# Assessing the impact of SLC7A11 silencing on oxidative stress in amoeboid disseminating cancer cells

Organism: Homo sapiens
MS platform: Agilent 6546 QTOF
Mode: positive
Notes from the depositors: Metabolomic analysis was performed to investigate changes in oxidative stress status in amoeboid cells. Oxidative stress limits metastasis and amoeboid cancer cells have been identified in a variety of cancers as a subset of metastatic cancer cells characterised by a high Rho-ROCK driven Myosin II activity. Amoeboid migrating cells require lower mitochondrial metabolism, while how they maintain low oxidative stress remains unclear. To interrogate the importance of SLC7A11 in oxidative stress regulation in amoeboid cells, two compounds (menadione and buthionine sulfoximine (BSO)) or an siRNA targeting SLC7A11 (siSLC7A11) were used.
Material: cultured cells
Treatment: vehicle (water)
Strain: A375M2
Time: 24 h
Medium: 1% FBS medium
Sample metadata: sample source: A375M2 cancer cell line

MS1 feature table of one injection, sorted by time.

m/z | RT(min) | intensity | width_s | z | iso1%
146.095 | 12.11 | 1.9e4 | 6 | - | -
329.080 | 12.11 | 1.3e4 | 5 | - | -
203.116 | 12.11 | 8.3e3 | 4 | - | -
527.021 | 12.11 | 8.3e3 | 4 | - | -
105.044 | 12.11 | 7.7e3 | 4 | - | -
104.048 | 12.12 | 3.1e4 | 5 | - | -
130.064 | 12.12 | 3.0e4 | 6 | - | -
574.281 | 12.12 | 2.3e4 | 4 | 1 | 35
505.040 | 12.12 | 1.6e4 | 5 | - | -
372.150 | 12.12 | 1.6e4 | 4 | - | -
117.056 | 12.12 | 1.5e4 | 6 | - | -
263.136 | 12.12 | 1.5e4 | 5 | - | -
107.048 | 12.12 | 1.3e4 | 5 | - | -
625.220 | 12.12 | 1.2e4 | 4 | - | -
129.069 | 12.12 | 1.2e4 | 6 | - | -
172.074 | 12.12 | 1.1e4 | 4 | - | -
131.048 | 12.12 | 7.8e3 | 5 | - | -
596.262 | 12.12 | 7.8e3 | 4 | - | -
389.210 | 12.14 | 8.1e3 | 4 | - | -
331.206 | 12.24 | 2.6e4 | 11 | 1 | 19
257.133 | 12.27 | 7.6e3 | 10 | - | -
647.332 | 12.29 | 1.0e4 | 5 | - | -
1012.655 | 12.32 | 7.3e3 | 9 | - | -
877.069 | 12.34 | 7.7e3 | 12 | - | -
916.453 | 12.36 | 8.0e3 | 6 | - | -
934.614 | 12.36 | 7.5e3 | 12 | - | -
934.686 | 12.36 | 6.2e3 | 14 | - | -
852.706 | 12.36 | 6.1e3 | 8 | - | -
1104.538 | 12.36 | 5.5e3 | 8 | - | -
992.575 | 12.37 | 7.7e3 | 8 | 2 | 85
1023.154 | 12.37 | 7.1e3 | 17 | - | -
1082.719 | 12.37 | 6.9e3 | 9 | - | -
1082.892 | 12.37 | 6.8e3 | 9 | - | -
1191.088 | 12.37 | 6.4e3 | 5 | - | -
944.692 | 12.37 | 5.6e3 | 6 | - | -
992.660 | 12.39 | 7.7e3 | 8 | 3 | 98
878.569 | 12.39 | 7.5e3 | 6 | - | -
992.490 | 12.39 | 7.4e3 | 8 | 3 | 107
876.996 | 12.39 | 7.0e3 | 8 | - | -
867.994 | 12.39 | 7.0e3 | 7 | - | -
1082.991 | 12.39 | 6.5e3 | 10 | - | -
944.311 | 12.39 | 6.4e3 | 6 | - | -
877.212 | 12.39 | 6.4e3 | 13 | - | -
1082.805 | 12.39 | 6.2e3 | 10 | - | -
918.143 | 12.39 | 5.9e3 | 4 | - | -
1082.905 | 12.39 | 5.7e3 | 7 | - | -
992.739 | 12.41 | 1.4e4 | 7 | - | -
1003.322 | 12.41 | 1.1e4 | 11 | - | -
925.838 | 12.41 | 8.6e3 | 9 | - | -
946.070 | 12.41 | 7.8e3 | 15 | - | -
876.929 | 12.41 | 7.8e3 | 16 | - | -
925.917 | 12.41 | 7.7e3 | 10 | - | -
934.759 | 12.41 | 7.6e3 | 14 | - | -
1094.353 | 12.41 | 7.5e3 | 12 | - | -
946.227 | 12.41 | 7.2e3 | 6 | - | -
1002.824 | 12.41 | 7.0e3 | 6 | 2 | 161
944.380 | 12.41 | 6.9e3 | 12 | - | -
994.660 | 12.41 | 6.7e3 | 10 | - | -
1014.397 | 12.41 | 6.4e3 | 10 | - | -
992.903 | 12.41 | 6.4e3 | 8 | - | -
1083.003 | 12.41 | 6.2e3 | 5 | - | -
343.169 | 12.41 | 6.2e3 | 5 | - | -
944.542 | 12.41 | 6.1e3 | 12 | - | -
851.138 | 12.41 | 5.8e3 | 5 | - | -
1003.073 | 12.42 | 1.0e4 | 13 | - | -
926.073 | 12.42 | 8.7e3 | 11 | - | -
926.151 | 12.42 | 8.0e3 | 10 | - | -
1094.445 | 12.42 | 7.3e3 | 7 | - | -
1003.403 | 12.42 | 7.1e3 | 6 | - | -
1094.535 | 12.42 | 6.6e3 | 6 | - | -
1026.569 | 12.42 | 6.6e3 | 6 | - | -
1094.628 | 12.42 | 6.4e3 | 9 | - | -
1022.990 | 12.42 | 5.8e3 | 10 | - | -
1004.743 | 12.42 | 5.7e3 | 5 | - | -
1104.628 | 12.42 | 5.6e3 | 11 | - | -
992.912 | 12.42 | 5.6e3 | 9 | - | -
460.286 | 12.44 | 1.8e4 | 4 | - | -
482.268 | 12.44 | 1.6e4 | 4 | - | -
860.069 | 12.44 | 9.5e3 | 8 | - | -
375.113 | 12.44 | 9.1e3 | 5 | - | -
926.230 | 12.44 | 8.3e3 | 4 | - | -
927.770 | 12.44 | 7.7e3 | 6 | - | -
927.841 | 12.44 | 7.2e3 | 8 | - | -
945.993 | 12.44 | 6.8e3 | 10 | - | -
944.460 | 12.44 | 6.7e3 | 16 | - | -
944.610 | 12.44 | 6.4e3 | 9 | - | -
318.139 | 12.46 | 3.3e4 | 6 | - | -
1002.995 | 12.46 | 7.9e3 | 9 | 3 | 142
925.995 | 12.46 | 7.6e3 | 9 | - | -
935.541 | 12.46 | 6.5e3 | 5 | - | -
944.300 | 12.46 | 6.4e3 | 10 | - | -
1094.080 | 12.46 | 6.4e3 | 12 | - | -
1002.911 | 12.46 | 6.2e3 | 10 | 3 | 182
926.382 | 12.46 | 5.7e3 | 6 | - | -
1023.082 | 12.46 | 5.7e3 | 14 | - | -
1013.584 | 12.47 | 9.5e3 | 11 | - | -
935.766 | 12.47 | 9.0e3 | 8 | - | -
1013.500 | 12.47 | 8.8e3 | 8 | - | -
1003.086 | 12.47 | 8.7e3 | 12 | 2 | 75
860.140 | 12.47 | 8.0e3 | 7 | - | -
926.221 | 12.47 | 7.7e3 | 7 | - | -
1013.668 | 12.47 | 7.5e3 | 6 | - | -
1013.830 | 12.47 | 7.4e3 | 8 | - | -
1003.492 | 12.47 | 7.3e3 | 11 | - | -
935.693 | 12.47 | 7.0e3 | 10 | - | -
190.084 | 12.49 | 3.7e4 | 5 | - | -
294.182 | 12.49 | 3.0e4 | 5 | - | -
322.177 | 12.49 | 1.8e4 | 5 | - | -
176.142 | 12.49 | 1.5e4 | 5 | - | -
1026.825 | 12.49 | 8.6e3 | 16 | - | -
1094.266 | 12.49 | 8.2e3 | 9 | - | -
935.619 | 12.49 | 7.5e3 | 7 | - | -
1105.629 | 12.49 | 7.5e3 | 5 | - | -
1094.364 | 12.49 | 7.4e3 | 8 | - | -
1094.173 | 12.49 | 7.0e3 | 9 | - | -
1004.997 | 12.49 | 6.8e3 | 8 | - | -
1033.333 | 12.49 | 6.5e3 | 5 | - | -
372.149 | 12.51 | 3.0e4 | 6 | - | -
350.168 | 12.51 | 1.0e4 | 5 | - | -
931.851 | 12.51 | 8.4e3 | 12 | - | -
1302.651 | 12.51 | 7.9e3 | 9 | - | -
1040.328 | 12.51 | 7.7e3 | 16 | - | -
1026.732 | 12.51 | 7.6e3 | 16 | 2 | 83
1013.413 | 12.51 | 6.6e3 | 7 | 3 | 109
1028.327 | 12.51 | 6.5e3 | 6 | - | -
1155.801 | 12.51 | 5.9e3 | 4 | - | -
1140.142 | 12.51 | 5.5e3 | 5 | 3 | 145
1022.737 | 12.52 | 2.1e4 | 13 | - | -
1135.704 | 12.52 | 2.0e4 | 11 | 1 | 30
929.579 | 12.52 | 1.7e4 | 13 | - | -
1022.936 | 12.52 | 1.3e4 | 12 | - | -
1138.256 | 12.52 | 1.1e4 | 15 | 3 | 130
1485.466 | 12.52 | 9.2e3 | 11 | - | -
1299.658 | 12.52 | 8.8e3 | 25 | 2 | 101
1278.543 | 12.52 | 8.4e3 | 12 | - | -
1155.263 | 12.52 | 8.3e3 | 6 | - | -
1140.691 | 12.52 | 8.3e3 | 10 | - | -
1042.235 | 12.52 | 7.9e3 | 12 | - | -
1042.328 | 12.52 | 7.7e3 | 7 | - | -
305.110 | 12.52 | 7.6e3 | 4 | - | -
1140.254 | 12.52 | 7.4e3 | 10 | 3 | 128
1304.901 | 12.52 | 7.2e3 | 5 | - | -
1159.691 | 12.52 | 7.1e3 | 10 | 1 | 70
1159.810 | 12.52 | 7.1e3 | 19 | - | -
1043.830 | 12.52 | 6.7e3 | 13 | 2 | 99
1485.173 | 12.52 | 6.4e3 | 7 | - | -
1305.283 | 12.52 | 6.0e3 | 14 | - | -
1302.528 | 12.52 | 5.9e3 | 5 | - | -
1022.437 | 12.54 | 3.7e4 | 11 | - | -
1277.662 | 12.54 | 2.9e4 | 9 | 1 | 20
443.186 | 12.54 | 2.8e4 | 6 | 1 | 27
1277.918 | 12.54 | 2.8e4 | 13 | - | -
1022.536 | 12.54 | 2.4e4 | 14 | - | -
1022.335 | 12.54 | 2.1e4 | 14 | 2 | 75
1136.373 | 12.54 | 2.0e4 | 13 | - | -
1022.832 | 12.54 | 1.7e4 | 13 | - | -
929.851 | 12.54 | 1.7e4 | 11 | - | -
1024.533 | 12.54 | 1.6e4 | 10 | - | -
929.488 | 12.54 | 1.5e4 | 13 | - | -
1460.190 | 12.54 | 1.5e4 | 12 | - | -
1138.270 | 12.54 | 1.4e4 | 9 | - | -
1460.613 | 12.54 | 1.2e4 | 9 | - | -
1299.782 | 12.54 | 1.2e4 | 11 | - | -
1460.206 | 12.54 | 1.2e4 | 8 | - | -
1040.034 | 12.54 | 1.2e4 | 10 | - | -
931.669 | 12.54 | 1.1e4 | 9 | - | -
1024.433 | 12.54 | 1.1e4 | 12 | 2 | 113
1039.929 | 12.54 | 1.0e4 | 13 | - | -
1280.677 | 12.54 | 9.7e3 | 11 | - | -
1025.037 | 12.54 | 9.2e3 | 15 | - | -
1157.927 | 12.54 | 8.8e3 | 11 | - | -
1280.791 | 12.54 | 8.4e3 | 13 | - | -
1280.404 | 12.54 | 8.3e3 | 14 | 2 | 97
387.195 | 12.54 | 8.2e3 | 4 | - | -
852.199 | 12.54 | 8.1e3 | 9 | - | -
1040.136 | 12.54 | 8.1e3 | 17 | - | -
1157.810 | 12.54 | 8.1e3 | 16 | 3 | 128
930.034 | 12.54 | 7.9e3 | 9 | - | -
852.284 | 12.54 | 7.8e3 | 7 | - | -
1024.330 | 12.54 | 7.7e3 | 11 | 2 | 193
1302.785 | 12.54 | 7.7e3 | 10 | - | -
1459.905 | 12.54 | 7.0e3 | 14 | 1 | 105
1304.651 | 12.54 | 6.9e3 | 15 | - | -
1281.042 | 12.54 | 6.6e3 | 22 | - | -
1160.480 | 12.54 | 6.6e3 | 13 | - | -
1042.435 | 12.54 | 6.5e3 | 12 | - | -
1159.584 | 12.54 | 6.4e3 | 6 | - | -
945.758 | 12.54 | 6.3e3 | 8 | - | -
1459.761 | 12.54 | 6.1e3 | 7 | 1 | 132
1022.151 | 12.54 | 6.1e3 | 7 | - | -
1485.616 | 12.54 | 6.0e3 | 19 | - | -
1463.176 | 12.54 | 6.0e3 | 7 | - | -
947.675 | 12.54 | 5.6e3 | 13 | - | -
1026.331 | 12.54 | 5.6e3 | 16 | 2 | 132
1277.794 | 12.56 | 3.1e4 | 11 | - | -
1022.636 | 12.56 | 2.8e4 | 12 | - | -
1278.042 | 12.56 | 2.8e4 | 13 | - | -
1135.816 | 12.56 | 2.7e4 | 14 | 3 | 125
243.277 | 12.56 | 2.1e4 | 5 | - | -
929.670 | 12.56 | 2.0e4 | 10 | - | -
929.762 | 12.56 | 1.9e4 | 13 | - | -
1138.369 | 12.56 | 1.6e4 | 10 | - | -
931.578 | 12.56 | 1.4e4 | 6 | - | -
1135.593 | 12.56 | 1.2e4 | 11 | 3 | 298
1155.366 | 12.56 | 1.2e4 | 13 | 3 | 106
1277.413 | 12.56 | 1.0e4 | 13 | - | -
1460.760 | 12.56 | 1.0e4 | 11 | - | -
1040.233 | 12.56 | 9.8e3 | 12 | - | -
1299.540 | 12.56 | 9.5e3 | 10 | 2 | 148
1040.128 | 12.56 | 9.1e3 | 9 | - | -
931.485 | 12.56 | 8.5e3 | 17 | - | -
1138.139 | 12.56 | 8.3e3 | 18 | 3 | 237
1158.034 | 12.56 | 8.3e3 | 18 | - | -
852.368 | 12.56 | 8.0e3 | 7 | - | -
1485.186 | 12.56 | 7.7e3 | 16 | - | -
929.302 | 12.56 | 7.3e3 | 12 | - | -
1158.157 | 12.56 | 7.1e3 | 13 | - | -
1025.133 | 12.56 | 6.7e3 | 7 | 1 | 82
1159.912 | 12.56 | 6.6e3 | 7 | - | -
1160.257 | 12.56 | 6.5e3 | 10 | - | -
933.665 | 12.56 | 6.1e3 | 5 | - | -
1160.361 | 12.56 | 6.1e3 | 6 | - | -
1027.029 | 12.56 | 6.0e3 | 6 | - | -
1143.468 | 12.56 | 5.9e3 | 5 | - | -
1140.033 | 12.56 | 5.6e3 | 10 | 3 | 161
1283.164 | 12.56 | 5.6e3 | 13 | - | -
1277.670 | 12.57 | 2.3e4 | 13 | 2 | 89
1022.236 | 12.57 | 2.0e4 | 11 | - | -
1277.541 | 12.57 | 1.9e4 | 14 | 2 | 104
1460.334 | 12.57 | 1.5e4 | 11 | - | -
1460.042 | 12.57 | 1.4e4 | 10 | - | -
1023.037 | 12.57 | 1.2e4 | 8 | - | -
1150.154 | 12.57 | 1.2e4 | 11 | - | -
1155.603 | 12.57 | 1.2e4 | 6 | - | -
929.393 | 12.57 | 1.1e4 | 11 | - | -
929.940 | 12.57 | 1.1e4 | 11 | - | -
1460.053 | 12.57 | 1.1e4 | 17 | - | -
931.760 | 12.57 | 1.0e4 | 12 | - | -
1282.527 | 12.57 | 8.9e3 | 6 | 2 | 103
1485.482 | 12.57 | 8.5e3 | 12 | - | -
931.394 | 12.57 | 8.3e3 | 9 | - | -
1299.671 | 12.57 | 8.2e3 | 22 | 2 | 108
1160.141 | 12.57 | 8.2e3 | 13 | - | -
1300.152 | 12.57 | 7.9e3 | 11 | - | -
945.669 | 12.57 | 7.8e3 | 10 | - | -
1157.913 | 12.57 | 7.7e3 | 11 | - | -
1302.660 | 12.57 | 7.6e3 | 9 | - | -
1459.916 | 12.57 | 7.4e3 | 6 | 1 | 99
1282.784 | 12.57 | 6.5e3 | 7 | 2 | 91
1304.786 | 12.57 | 6.5e3 | 16 | - | -
1155.251 | 12.57 | 6.4e3 | 15 | 3 | 166
1485.321 | 12.57 | 6.0e3 | 11 | - | -
1026.626 | 12.57 | 5.8e3 | 9 | 2 | 103
1169.590 | 12.57 | 5.6e3 | 18 | - | -
1042.634 | 12.57 | 5.5e3 | 12 | - | -
1136.039 | 12.59 | 3.4e4 | 14 | - | -
1278.292 | 12.59 | 1.5e4 | 12 | - | -
1460.474 | 12.59 | 1.4e4 | 14 | - | -
1024.736 | 12.59 | 1.3e4 | 14 | - | -
1140.921 | 12.59 | 9.8e3 | 14 | - | -
1280.538 | 12.59 | 9.2e3 | 20 | - | -
1299.412 | 12.59 | 8.5e3 | 12 | 2 | 163
1138.809 | 12.59 | 8.5e3 | 13 | - | -
1039.935 | 12.59 | 8.4e3 | 13 | 2 | 92
1155.717 | 12.59 | 8.3e3 | 18 | - | -
1460.636 | 12.59 | 8.1e3 | 8 | - | -
1283.538 | 12.59 | 7.8e3 | 12 | - | -
940.853 | 12.59 | 7.5e3 | 29 | - | -
1143.368 | 12.59 | 6.6e3 | 6 | - | -
1302.536 | 12.59 | 6.6e3 | 15 | - | -
1321.906 | 12.59 | 6.6e3 | 4 | - | -
1485.894 | 12.59 | 6.4e3 | 14 | - | -
1459.889 | 12.59 | 6.2e3 | 9 | 1 | 111
1278.084 | 12.59 | 6.1e3 | 8 | 3 | 225
1024.634 | 12.61 | 1.6e4 | 10 | - | -
1280.663 | 12.61 | 1.1e4 | 11 | - | -
1022.138 | 12.61 | 1.1e4 | 11 | 1 | 67
1277.419 | 12.61 | 9.6e3 | 8 | - | -
1149.595 | 12.61 | 9.0e3 | 17 | - | -
1152.595 | 12.61 | 6.8e3 | 13 | - | -
1304.522 | 12.61 | 6.7e3 | 19 | - | -
1026.933 | 12.61 | 6.7e3 | 11 | - | -
1138.041 | 12.61 | 6.3e3 | 12 | 3 | 142
1477.911 | 12.61 | 6.1e3 | 24 | - | -
1150.489 | 12.61 | 6.1e3 | 12 | - | -
1027.038 | 12.61 | 5.9e3 | 6 | - | -
1042.226 | 12.61 | 5.6e3 | 17 | - | -
1169.144 | 12.61 | 5.6e3 | 14 | 3 | 126
940.943 | 12.62 | 1.0e4 | 11 | - | -
1293.169 | 12.62 | 8.5e3 | 20 | - | -
1280.420 | 12.62 | 8.4e3 | 11 | 2 | 85
1150.260 | 12.62 | 8.3e3 | 16 | - | -
941.126 | 12.62 | 8.1e3 | 9 | - | -
1299.795 | 12.62 | 8.0e3 | 21 | 2 | 98
1293.916 | 12.62 | 7.6e3 | 13 | - | -
1035.340 | 12.62 | 7.3e3 | 26 | - | -
1152.272 | 12.62 | 6.8e3 | 10 | - | -
1037.336 | 12.62 | 6.8e3 | 15 | - | -
1037.135 | 12.62 | 6.7e3 | 20 | 2 | 73
1136.496 | 12.62 | 6.6e3 | 12 | - | -
1155.147 | 12.62 | 6.3e3 | 20 | 3 | 192
1294.058 | 12.62 | 6.3e3 | 8 | - | -
1315.419 | 12.62 | 6.1e3 | 27 | - | -
1463.754 | 12.62 | 5.9e3 | 8 | - | -
1037.446 | 12.62 | 5.8e3 | 12 | - | -
1035.442 | 12.62 | 5.6e3 | 11 | - | -
1149.708 | 12.64 | 1.4e4 | 15 | - | -
1035.039 | 12.64 | 1.2e4 | 19 | - | -
431.221 | 12.64 | 1.1e4 | 5 | - | -
1035.241 | 12.64 | 1.0e4 | 22 | - | -
941.036 | 12.64 | 9.6e3 | 9 | - | -
1152.488 | 12.64 | 8.6e3 | 16 | - | -
1152.261 | 12.64 | 7.7e3 | 22 | - | -
1278.551 | 12.64 | 7.4e3 | 16 | - | -
1037.239 | 12.64 | 6.7e3 | 26 | - | -
1155.380 | 12.64 | 6.6e3 | 14 | - | -
1315.671 | 12.64 | 6.1e3 | 8 | - | -
1478.335 | 12.64 | 6.1e3 | 11 | - | -
1478.476 | 12.64 | 5.5e3 | 17 | - | -
1149.935 | 12.66 | 1.5e4 | 18 | - | -
1150.041 | 12.66 | 1.4e4 | 17 | - | -
1034.941 | 12.66 | 1.1e4 | 31 | - | -
1293.295 | 12.66 | 1.1e4 | 20 | 2 | 101
1034.741 | 12.66 | 7.0e3 | 20 | 2 | 107
1296.542 | 12.66 | 6.5e3 | 8 | - | -
1460.621 | 12.66 | 6.2e3 | 18 | - | -
852.113 | 12.66 | 6.0e3 | 8 | - | -
1293.671 | 12.67 | 1.3e4 | 21 | - | -
1293.308 | 12.67 | 9.5e3 | 25 | 2 | 112
1315.534 | 12.67 | 6.8e3 | 30 | - | -
1169.475 | 12.67 | 6.7e3 | 16 | - | -
1138.603 | 12.67 | 6.7e3 | 33 | - | -
1294.045 | 12.67 | 6.0e3 | 14 | - | -
1149.819 | 12.69 | 1.3e4 | 24 | - | -
1293.418 | 12.69 | 1.2e4 | 20 | - | -
940.954 | 12.69 | 8.7e3 | 13 | - | -
1155.821 | 12.69 | 8.2e3 | 11 | - | -
1478.195 | 12.69 | 8.2e3 | 18 | - | -
1037.344 | 12.69 | 7.8e3 | 10 | - | -
1278.312 | 12.69 | 7.2e3 | 13 | - | -
1478.046 | 12.69 | 6.1e3 | 23 | - | -
943.036 | 12.69 | 5.8e3 | 16 | - | -
1035.139 | 12.71 | 1.3e4 | 20 | - | -
1150.156 | 12.71 | 1.1e4 | 20 | - | -
1135.831 | 12.71 | 1.0e4 | 9 | - | -
1293.686 | 12.71 | 8.2e3 | 24 | - | -
1024.824 | 12.71 | 6.4e3 | 8 | - | -
1293.794 | 12.72 | 1.0e4 | 25 | - | -
475.248 | 12.72 | 9.5e3 | 6 | - | -
1150.377 | 12.72 | 7.6e3 | 24 | - | -
1293.925 | 12.72 | 7.6e3 | 23 | - | -
1138.471 | 12.72 | 5.8e3 | 4 | - | -
1296.169 | 12.72 | 5.7e3 | 16 | - | -
1293.547 | 12.74 | 1.5e4 | 16 | - | -
430.155 | 12.74 | 1.4e4 | 4 | - | -
343.123 | 12.74 | 1.3e4 | 5 | - | -
1293.431 | 12.74 | 1.0e4 | 24 | - | -
1022.651 | 12.74 | 9.3e3 | 14 | - | -
1149.484 | 12.74 | 6.3e3 | 20 | - | -
1034.838 | 12.76 | 9.3e3 | 19 | - | -
941.220 | 12.76 | 7.4e3 | 17 | - | -
1478.344 | 12.76 | 6.8e3 | 21 | - | -
1169.602 | 12.76 | 6.7e3 | 19 | - | -
214.926 | 12.77 | 8.9e3 | 19 | - | -
1149.728 | 12.77 | 7.0e3 | 8 | - | -
1278.430 | 12.77 | 5.5e3 | 18 | - | -
443.186 | 12.79 | 1.4e4 | 5 | - | -
1135.936 | 12.79 | 1.0e4 | 10 | - | -
1149.948 | 12.79 | 6.7e3 | 8 | - | -
1277.651 | 12.79 | 6.2e3 | 20 | - | -
1293.175 | 12.81 | 6.2e3 | 20 | - | -
1152.148 | 12.81 | 5.7e3 | 25 | - | -
1136.158 | 12.82 | 8.3e3 | 9 | - | -
1150.164 | 12.82 | 7.9e3 | 11 | - | -
1155.597 | 12.82 | 5.7e3 | 25 | - | -
351.095 | 12.84 | 8.5e3 | 4 | - | -
1293.542 | 12.84 | 7.8e3 | 20 | - | -
1035.046 | 12.86 | 8.2e3 | 29 | - | -
328.160 | 12.87 | 1.2e4 | 4 | - | -
306.178 | 12.87 | 1.0e4 | 4 | - | -
1149.828 | 12.87 | 7.7e3 | 24 | - | -
1293.555 | 12.87 | 5.5e3 | 36 | - | -
296.158 | 12.91 | 9.5e3 | 4 | - | -
283.113 | 12.91 | 7.4e3 | 5 | - | -
385.143 | 12.92 | 3.1e4 | 5 | - | -
1035.145 | 12.94 | 6.1e3 | 18 | - | -
1136.373 | 12.94 | 5.9e3 | 22 | - | -
581.168 | 12.97 | 8.0e3 | 6 | - | -
218.888 | 13.06 | 7.5e3 | 205 | - | -
196.915 | 13.06 | 5.9e3 | 42 | - | -
1136.038 | 13.06 | 5.6e3 | 23 | - | -
610.802 | 13.07 | 6.5e3 | 120 | - | -
632.782 | 13.07 | 5.9e3 | 33 | - | -
403.227 | 13.11 | 6.2e3 | 5 | - | -
1149.924 | 13.14 | 7.1e3 | 17 | - | -
147.079 | 13.16 | 1.1e4 | 4 | - | -
1135.932 | 13.19 | 5.5e3 | 16 | - | -
473.213 | 13.22 | 5.8e3 | 4 | - | -
346.255 | 13.24 | 1.1e4 | 4 | - | -
313.196 | 13.24 | 9.0e3 | 5 | - | -
